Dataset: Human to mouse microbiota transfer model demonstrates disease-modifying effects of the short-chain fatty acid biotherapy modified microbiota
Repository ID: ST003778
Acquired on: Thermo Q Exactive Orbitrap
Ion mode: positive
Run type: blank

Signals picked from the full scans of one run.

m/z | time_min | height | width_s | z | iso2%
326.281 | 9.75 | 9.9e4 | 7 | - | -
210.124 | 9.75 | 9.7e4 | 24 | - | -
255.146 | 9.75 | 9.6e4 | 24 | - | -
946.796 | 9.75 | 8.9e4 | 15 | - | -
283.108 | 9.76 | 1.3e5 | 12 | - | -
590.858 | 9.76 | 1.1e5 | 24 | - | -
244.118 | 9.76 | 9.1e4 | 22 | - | -
285.242 | 9.76 | 9.1e4 | 8 | - | -
235.913 | 9.76 | 8.9e4 | 17 | - | -
224.176 | 9.76 | 8.8e4 | 18 | - | -
242.187 | 9.78 | 1.2e5 | 44 | - | -
159.113 | 9.78 | 1.1e5 | 11 | - | -
498.342 | 9.78 | 9.2e4 | 6 | - | -
245.150 | 9.78 | 8.8e4 | 10 | - | -
340.226 | 9.79 | 2.0e5 | 8 | - | -
278.124 | 9.79 | 1.3e5 | 49 | - | -
340.303 | 9.81 | 2.9e5 | 21 | - | -
176.128 | 9.81 | 1.8e5 | 11 | - | -
199.170 | 9.81 | 1.0e5 | 12 | - | -
643.839 | 9.81 | 1.0e5 | 30 | - | -
175.119 | 9.84 | 2.6e5 | 38 | - | -
142.117 | 9.84 | 2.4e5 | 54 | - | -
497.339 | 9.84 | 2.4e5 | 79 | - | -
432.007 | 9.84 | 1.7e5 | 9 | - | -
413.791 | 9.84 | 1.2e5 | 32 | - | -
128.970 | 9.84 | 1.1e5 | 9 | - | -
212.140 | 9.84 | 9.3e4 | 9 | - | -
138.055 | 9.84 | 9.3e4 | 51 | - | -
212.129 | 9.86 | 3.4e5 | 9 | - | -
212.079 | 9.86 | 2.8e5 | 38 | - | -
176.101 | 9.86 | 1.8e5 | 7 | - | -
176.093 | 9.86 | 1.8e5 | 13 | - | -
213.179 | 9.86 | 1.7e5 | 27 | - | -
128.107 | 9.86 | 1.6e5 | 39 | - | -
198.077 | 9.86 | 1.4e5 | 143 | - | -
144.102 | 9.86 | 1.2e5 | 6 | - | -
177.091 | 9.86 | 9.5e4 | 40 | - | -
235.689 | 9.87 | 2.8e5 | 48 | - | -
509.278 | 9.87 | 2.1e5 | 117 | - | -
220.134 | 9.87 | 2.1e5 | 101 | - | -
